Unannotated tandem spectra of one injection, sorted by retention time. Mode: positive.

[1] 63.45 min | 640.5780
large (over 20%): m/z 264.2646, 283.2588, 292.2959, 311.2904, 395.0887, 622.6036, 640.5764
small (up to 20%): m/z 97.1003, 109.0978, 199.2128, 255.2289, 266.2824, 266.9963, 268.0148, 284.2905, 317.2216, 317.2552, 359.2304, 435.7520, 439.8919, 493.8714, 557.9751, 583.5612, 585.2242, 604.5881

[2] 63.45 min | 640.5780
large (over 20%): m/z 264.2965, 313.2964, 367.3064, 605.5870, 622.6288, 623.5890
small (up to 20%): m/z 283.2470, 292.3556, 311.3831, 339.2755, 341.3096, 387.3682, 604.8057

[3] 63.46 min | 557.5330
large (over 20%): m/z 297.1208, 318.1966, 501.2804, 502.1521, 515.8560, 539.7473, 554.2558

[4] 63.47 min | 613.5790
large (over 20%): m/z 187.0357, 297.2203, 315.3336, 357.1751, 371.3491, 515.5934, 580.2491, 595.6843
small (up to 20%): m/z 145.1471, 155.1228, 159.0054, 225.2149, 273.2071, 275.2727, 290.9279, 345.1624, 355.0448, 373.2041, 481.4906, 585.8108

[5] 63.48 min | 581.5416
large (over 20%): m/z 95.0842, 97.0998, 109.0996, 111.1152, 123.1150, 239.2330, 313.2686
small (up to 20%): m/z 96.0875, 98.1032, 110.1029, 124.1185, 125.1306, 137.1303, 138.1334, 151.1455, 152.1500, 165.1617, 221.2221, 240.2363, 249.2524, 257.2432, 267.2644, 297.2761, 451.0806, 487.1139, 505.1225, 525.0936

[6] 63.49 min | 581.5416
large (over 20%): m/z 313.2528, 563.6207
small (up to 20%): m/z 239.1686, 240.2404, 257.3092, 267.2200, 268.2164

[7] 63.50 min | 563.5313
large (over 20%): m/z 289.2704, 307.2682
small (up to 20%): m/z 121.0466, 122.9737, 125.0980, 135.0072, 137.0434, 149.0582, 151.1486, 163.1308, 165.0648, 177.1629, 191.2059, 205.2131, 219.2289, 233.1659, 239.1281, 297.2495

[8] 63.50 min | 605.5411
large (over 20%): m/z 95.0843, 97.0998, 109.0997, 123.1151, 605.5402
small (up to 20%): m/z 93.0686, 99.0791, 107.0841, 111.0791, 111.1152, 121.0994, 125.1306, 135.1148, 137.1305, 149.1301, 163.1456, 165.1611, 177.1607, 179.1765, 221.2223, 239.2330, 247.2385, 264.2641, 265.2490, 267.2644, 275.2690, 293.2793

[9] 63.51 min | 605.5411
large (over 20%): m/z 239.1244, 265.2907, 267.2046, 275.2964, 293.2295, 349.3685, 531.6052
small (up to 20%): m/z 135.0635, 137.0605, 149.1407, 151.0956, 153.0806, 163.0532, 165.0551, 179.1226, 191.1606, 247.2320, 248.2010, 266.1856, 285.3056, 294.2761, 297.3544, 313.3201, 321.2495, 322.2021, 331.3972, 341.3259, 367.3944, 513.7578, 532.6674, 549.6474, 574.8161, 587.6746

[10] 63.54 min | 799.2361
large (over 20%): m/z 184.0036, 738.9006, 739.6753, 740.6893
small (up to 20%): m/z 265.2883, 266.3030, 558.4442, 571.6289, 591.5045, 592.5960, 615.6389, 616.7206, 617.6600, 618.7927, 619.8936, 633.6932, 635.9398, 636.7832, 658.7238, 712.7125, 755.5190, 780.7343, 781.9795

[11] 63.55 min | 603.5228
large (over 20%): m/z 150.9973, 177.2058, 252.2458, 253.3013, 263.2697, 265.2271, 267.3255, 319.2611
small (up to 20%): m/z 245.2159, 511.4854, 585.6145

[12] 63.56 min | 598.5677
large (over 20%): m/z 301.0875, 400.4684, 458.4376, 459.5136, 471.5424, 518.5193, 543.1201, 580.5895, 588.1341
small (up to 20%): m/z 412.1792, 556.2726

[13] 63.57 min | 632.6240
large (over 20%): m/z 264.2646, 265.2681, 282.2749
small (up to 20%): m/z 95.0842, 252.2649, 253.2682, 283.2784, 615.6171, 632.6224

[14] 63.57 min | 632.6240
large (over 20%): m/z 264.2556, 265.2403, 615.6845
small (up to 20%): m/z 282.2691, 283.2575, 369.3699, 603.6721, 615.0400

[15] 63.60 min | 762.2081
large (over 20%): m/z 184.0703
small (up to 20%): m/z 149.0425, 151.0392, 185.0739, 221.0810, 223.0766, 225.0394, 281.0465, 282.0471, 283.0436, 299.0570, 300.0576, 301.0546, 302.0552, 343.0100, 355.0640, 357.0623, 359.0249, 360.0224, 361.0209, 362.0204, 417.0290, 418.0291, 419.0264, 431.0791, 463.2005

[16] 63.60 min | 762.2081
large (over 20%): m/z 184.0876, 281.0062, 281.9976, 282.9928, 431.0682, 505.1344, 506.1144, 507.0834, 620.6390
small (up to 20%): m/z 185.0223, 284.0148, 285.0212, 341.0977, 342.0764, 342.9931, 345.0738, 357.1117, 358.1141, 365.3893, 366.3222, 417.1014, 429.0500, 430.0814, 432.0906, 433.1047, 463.2428, 503.1317, 504.1561, 619.6611, 621.6351, 743.7051, 744.9279

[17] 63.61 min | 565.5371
large (over 20%): m/z 95.0842, 97.0998, 98.1031, 111.1151
small (up to 20%): m/z 93.0682, 96.0876, 99.1069, 109.0996, 110.1027, 112.1185, 121.0990, 123.1150, 125.1306, 126.1337, 135.1147, 137.1306, 282.2746, 310.3050, 565.5447

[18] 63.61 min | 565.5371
large (over 20%): m/z 165.1436, 169.1748, 183.1055, 191.1951, 235.2851, 264.2781, 299.6916, 309.3505, 327.3824, 491.1290, 502.2223, 505.0292, 507.5583, 509.3108, 520.3347, 524.0254, 547.6177, 561.4131, 563.4688
small (up to 20%): m/z 205.1874, 252.2805, 257.2686, 271.2518, 522.2509, 533.3358, 551.2138

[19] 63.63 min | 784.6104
large (over 20%): m/z 184.0702, 339.2839, 393.3306, 395.3455, 421.3608
small (up to 20%): m/z 95.0840, 97.0999, 109.0994, 121.0994, 123.1149, 135.1146, 292.2947, 294.3109, 311.2539, 348.3571, 366.3672, 367.3149, 390.2700, 392.2858, 446.3310

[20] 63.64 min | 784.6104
large (over 20%): m/z 364.2465, 390.2789, 392.2604, 393.3190, 395.3863, 446.3404, 766.6222
small (up to 20%): m/z 184.0727, 294.3533, 339.3585, 418.3102, 421.4362, 474.4976, 643.6671, 725.6000, 741.7021

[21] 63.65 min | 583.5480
large (over 20%): m/z 583.5469
small (up to 20%): m/z 171.0057, 203.2056, 267.0763, 277.2662, 279.2716, 287.2850, 301.2941, 359.2907, 387.3765, 425.4796, 448.2089, 449.5431, 453.5454, 481.6624, 483.2940, 507.7684, 510.4692, 523.2479, 528.3340, 534.4956, 565.5872, 567.8871

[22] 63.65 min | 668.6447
large (over 20%): m/z 266.2801, 284.2905, 650.6345
small (up to 20%): m/z 283.2587, 311.2895, 384.3781, 632.6231

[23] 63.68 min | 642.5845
large (over 20%): m/z 369.4041, 607.5633, 624.7086, 625.6907
small (up to 20%): m/z 292.2938, 307.3187, 311.3214, 313.3803, 339.3542, 340.2617, 341.2885, 342.3217, 355.2983, 383.2700, 397.4563, 425.4644, 429.3432, 439.7337, 453.4972, 461.3962, 467.4801, 481.5111, 537.7207, 561.6539, 565.6574, 584.2230, 597.3533, 606.4355, 612.6250, 633.9634

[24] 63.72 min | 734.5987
large (over 20%): m/z 183.9989, 593.5839
small (up to 20%): m/z 507.6503, 546.5239, 589.5786, 610.5001, 611.5070, 715.9895, 716.7847

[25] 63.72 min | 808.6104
large (over 20%): m/z 95.0843, 120.9643, 146.9795, 164.0058, 184.0703, 350.3723, 361.2682, 389.2997, 448.3482, 625.5038, 765.5597
small (up to 20%): m/z 91.0530, 93.0685, 97.0633, 97.0998, 105.0682, 107.0840, 109.0997, 117.0682, 119.0837, 121.0993, 129.0528, 131.0834, 133.0992, 135.1145, 145.9955, 147.1144, 203.1759, 250.2493, 264.2645, 368.3842, 417.3301, 603.5168, 645.6057, 667.5835, 749.5361

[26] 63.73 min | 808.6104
large (over 20%): m/z 628.5828, 646.8428, 749.6238, 765.7899
small (up to 20%): m/z 264.3010, 448.4132, 552.3704, 600.6566, 616.6887, 625.5005, 626.1892, 630.7970, 648.6313, 667.7175, 680.6262, 746.3384, 752.3846, 774.7216, 775.5835, 780.7450, 784.8732, 790.6055

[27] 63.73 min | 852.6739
large (over 20%): m/z 184.0706, 852.6780
small (up to 20%): m/z 124.9981, 185.0742

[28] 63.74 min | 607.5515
large (over 20%): m/z 95.0842, 97.0998, 109.0995, 607.5471
small (up to 20%): m/z 93.0685, 96.0874, 98.1030, 107.0840, 108.0876, 110.1028, 111.1064, 111.1152, 112.1185, 121.0993, 122.1026, 123.1149, 124.1183, 125.1302, 135.1147, 136.1180, 137.1302, 138.1333, 139.1099, 149.1302, 150.1334, 151.1456, 163.1444, 165.1607, 166.1641, 247.2377, 248.2414, 265.2478, 266.2514, 267.2536, 268.2671, 269.2707

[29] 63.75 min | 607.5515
large (over 20%): m/z 265.2959, 266.2381, 267.3203, 339.2785, 551.4448, 589.5657
small (up to 20%): m/z 151.1940, 247.2810, 248.1987, 249.2181, 268.2443, 322.3127, 342.4048, 343.3374, 533.6783

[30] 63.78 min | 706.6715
large (over 20%): m/z 184.0702

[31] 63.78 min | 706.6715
large (over 20%): m/z 184.0567, 580.4407, 706.6614
small (up to 20%): m/z 185.1264, 191.1965, 227.2830, 239.2410, 310.2683, 328.1017, 379.3733, 408.3413, 409.4193, 413.3864, 422.3373, 435.2607, 437.3275, 478.5695, 513.4666, 561.6496, 579.5604, 581.3627, 590.8724, 597.4563, 630.9384, 648.7295, 649.3702, 650.7784, 651.5580, 659.8005, 663.5531, 665.3739, 670.8440, 688.9056, 689.6571, 691.0392, 698.1930

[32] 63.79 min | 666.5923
large (over 20%): m/z 311.2459, 339.3004, 367.2875, 631.5965, 648.6253, 649.6207
small (up to 20%): m/z 283.1773, 312.2351, 313.2873, 339.9288, 341.3438, 356.3303, 630.7482

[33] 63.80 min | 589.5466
large (over 20%): m/z 95.0842, 97.0998, 111.1152
small (up to 20%): m/z 93.0686, 107.0840, 109.0996, 121.0993, 123.1151, 125.1306, 135.1147, 137.1302, 149.1302, 151.1460, 163.1458, 247.2384, 265.2500, 307.2953, 323.2894, 589.5467

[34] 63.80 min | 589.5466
large (over 20%): m/z 289.2918, 307.2615, 571.5988
small (up to 20%): m/z 121.1471, 123.0804, 135.1555, 137.0530, 149.1731, 151.1888, 163.1741, 177.1430, 191.1131, 205.2125, 206.1765, 207.2046, 209.1794, 219.1607, 221.2063, 233.2386, 264.3281, 265.3286, 266.0793, 279.2252, 285.3024, 291.3307, 308.3472, 323.3448, 324.3977, 403.4587, 436.5250, 461.4937, 531.6727, 554.5936, 572.6620

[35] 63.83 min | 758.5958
large (over 20%): m/z 364.2487, 367.3207, 392.2736, 395.3354, 420.3290, 740.6204
small (up to 20%): m/z 184.0281, 281.0102, 339.2953, 390.2821, 429.1154, 448.3560, 503.1014, 617.6479

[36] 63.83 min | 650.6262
large (over 20%): m/z 632.6215, 650.6353
small (up to 20%): m/z 95.0843, 97.1001, 109.0994, 111.0619, 113.0527, 121.0998, 121.9027, 149.1310, 264.2652, 265.2663, 266.2824, 284.2907, 339.2873, 378.0656, 384.3833, 453.4582, 587.6752, 624.0654

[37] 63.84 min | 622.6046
large (over 20%): m/z 566.3336, 604.6481
small (up to 20%): m/z 147.0856, 169.1743, 207.1822, 221.0123, 226.2816, 242.0997, 263.2212, 272.1848, 335.3078, 336.1716, 352.1933, 366.2870, 381.0989, 382.3266, 434.2102, 439.2983, 447.2761, 477.3199, 494.3156, 510.4544, 512.3309, 513.2015, 545.2322, 547.6633, 562.3731, 563.8516, 586.9146, 587.5246, 594.7116, 605.7015, 607.6168, 613.9952

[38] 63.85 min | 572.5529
large (over 20%): m/z 147.1066, 163.0708, 177.2266, 308.2618, 366.1496, 372.4077, 403.2571, 474.2655, 494.3499, 498.0441, 514.5876, 547.0709, 556.2648, 561.2478, 562.3665, 563.8801, 570.3661
small (up to 20%): m/z 219.1761, 458.8818, 475.8278

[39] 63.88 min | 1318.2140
large (over 20%): m/z 670.6521
small (up to 20%): m/z 384.1839, 544.6334, 631.9219, 672.4274, 701.0068, 703.5574, 711.5818, 712.2118, 717.6259, 719.2230, 808.5665, 836.0492, 885.7456, 908.6127, 962.7024, 988.0217, 999.8203, 1040.1442, 1050.4504, 1063.1714, 1109.1904, 1166.7300, 1198.5878, 1207.8624, 1229.7974, 1254.8959, 1255.5438, 1257.9379, 1258.8177, 1262.0548, 1283.7025, 1300.0057, 1300.6146, 1301.4948

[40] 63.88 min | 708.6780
large (over 20%): m/z 184.0702, 185.0744
small (up to 20%): m/z 98.1208, 138.1612, 146.9786, 176.8531, 177.0379, 186.0742, 193.0515, 200.9488, 229.2120, 434.8043, 449.6552, 473.8155, 495.2541, 520.4689, 551.3190, 563.6691, 573.7925, 607.3790, 608.0317, 616.8467, 667.2310, 668.8811

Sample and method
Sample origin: Homo sapiens
Instrument: LTQ Orbitrap Velos
Study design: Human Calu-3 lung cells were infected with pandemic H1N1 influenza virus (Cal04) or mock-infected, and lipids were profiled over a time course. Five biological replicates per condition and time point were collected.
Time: 48 h
Method: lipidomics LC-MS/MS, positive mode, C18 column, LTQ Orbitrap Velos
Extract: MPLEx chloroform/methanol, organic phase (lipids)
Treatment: pandemic H1N1 influenza virus (Cal04)
Material: cultured lung cells, lipid extract
Strain: Calu-3
Project: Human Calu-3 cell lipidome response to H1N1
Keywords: omics, lipidomics, H7N9
MassIVE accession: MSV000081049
